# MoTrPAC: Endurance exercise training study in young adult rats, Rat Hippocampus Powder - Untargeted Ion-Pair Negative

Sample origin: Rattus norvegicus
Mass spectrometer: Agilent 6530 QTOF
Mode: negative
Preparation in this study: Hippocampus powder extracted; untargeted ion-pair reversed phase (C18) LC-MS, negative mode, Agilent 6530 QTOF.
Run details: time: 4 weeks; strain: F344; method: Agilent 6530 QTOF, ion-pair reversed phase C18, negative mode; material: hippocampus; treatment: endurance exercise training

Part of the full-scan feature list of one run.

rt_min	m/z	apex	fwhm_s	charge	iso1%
7.91	1116.008	1.4e3	8	-	-
7.91	1135.025	1.4e3	8	-	-
7.91	560.199	1.4e3	6	-	-
7.91	700.151	1.2e3	7	-	-
7.93	1100.044	2.5e3	5	-	-
7.93	492.983	2.4e3	5	-	-
7.93	1040.030	1.3e3	16	-	-
7.95	527.959	1.1e3	10	-	-
7.98	1041.028	1.9e3	7	-	-
8.00	733.032	4.5e3	4	-	-
8.00	1057.056	1.8e3	8	-	-
8.00	673.075	1.2e3	6	-	-
8.01	532.010	3.3e3	5	-	-
8.05	384.033	3.6e3	6	-	-
8.05	910.124	3.4e3	4	2	98
8.05	460.021	3.0e3	6	-	-
8.05	364.056	1.9e3	3	-	-
8.05	542.022	1.9e3	6	-	-
8.05	445.014	1.9e3	4	-	-
8.05	1049.142	1.9e3	4	-	-
8.05	734.083	1.8e3	6	-	-
8.05	469.011	1.8e3	5	-	-
8.05	1091.174	1.8e3	4	-	-
8.05	1196.081	1.5e3	11	-	-
8.05	1071.124	1.3e3	5	-	-
8.05	918.044	1.2e3	11	-	-
8.05	825.033	1.1e3	5	-	-
8.06	1126.115	3.1e3	5	1	44
8.06	754.061	2.9e3	6	-	-
8.06	848.037	2.2e3	7	-	-
8.06	867.047	1.8e3	8	-	-
8.06	770.070	1.8e3	6	-	-
8.06	921.112	1.6e3	5	-	-
8.06	1124.089	1.5e3	5	-	-
8.06	1129.084	1.3e3	4	-	-
8.06	770.024	1.2e3	10	-	-
8.06	839.039	1.1e3	9	-	-
8.06	928.619	1.1e3	4	-	-
8.08	817.056	4.9e3	7	-	-
8.08	826.051	2.3e3	7	-	-
8.08	1154.110	1.6e3	6	-	-
8.08	532.002	1.2e3	8	-	-
8.08	791.052	1.1e3	8	-	-
8.08	564.002	1.1e3	5	-	-
8.08	834.066	1.1e3	6	-	-
8.10	854.047	1.4e3	10	-	-
8.11	917.050	2.4e3	8	-	-
8.11	911.027	1.3e3	7	-	-
8.13	699.074	1.3e3	9	-	-
8.16	381.009	1.1e3	18	-	-
8.20	463.011	1.6e3	20	-	-
8.20	507.975	1.2e3	12	-	-
8.30	505.001	1.3e3	24	-	-
8.31	356.103	1.4e3	7	-	-
8.31	545.009	1.2e3	24	-	-
8.31	422.998	1.2e3	20	-	-
8.33	134.048	1.4e3	6	-	-
8.35	434.071	2.8e3	6	1	18
8.35	217.004	1.3e3	5	-	-
8.40	1062.017	4.1e3	4	-	-
8.40	1037.930	2.2e3	5	-	-
8.40	59.014	1.6e3	6	-	-
8.40	966.000	1.5e3	6	-	-
8.41	130.944	1.7e3	6	-	-
8.48	532.044	3.4e3	5	-	-
8.48	1163.104	3.2e3	3	-	-
8.48	1101.118	2.8e3	4	1	40
8.48	1182.122	2.6e3	4	-	-
8.48	461.997	2.2e3	16	-	-
8.48	1118.082	2.1e3	12	-	-
8.48	1035.146	1.3e3	4	-	-
8.50	504.045	4.6e3	13	-	-
8.50	450.041	4.3e3	17	-	-
8.50	1081.140	4.0e3	4	-	-
8.50	885.626	3.5e3	9	2	56
8.50	432.036	2.6e3	14	-	-
8.50	1080.138	2.3e3	12	-	-
8.50	670.093	1.9e3	13	-	-
8.50	1060.158	1.9e3	8	-	-
8.50	67.032	1.6e3	8	-	-
8.50	63.374	1.6e3	9	-	-
8.50	516.054	1.6e3	9	-	-
8.50	1140.107	1.5e3	8	-	-
8.50	65.154	1.3e3	7	-	-
8.50	809.060	1.1e3	12	-	-
8.50	1074.660	1.1e3	10	-	-
8.51	1070.150	3.8e3	9	2	123
8.51	888.633	3.4e3	10	-	-
8.51	61.618	2.9e3	7	-	-
8.51	62.175	2.3e3	7	-	-
8.51	61.856	2.2e3	7	-	-
8.51	63.293	2.1e3	8	-	-
8.51	793.047	2.1e3	10	-	-
8.51	1057.183	1.7e3	12	-	-
8.51	81.813	1.5e3	7	-	-
8.51	60.953	1.5e3	6	-	-
8.51	126.794	1.4e3	6	-	-
8.51	62.015	1.1e3	7	-	-
8.53	59.908	5.0e3	4	-	-
8.53	60.011	4.9e3	5	-	-
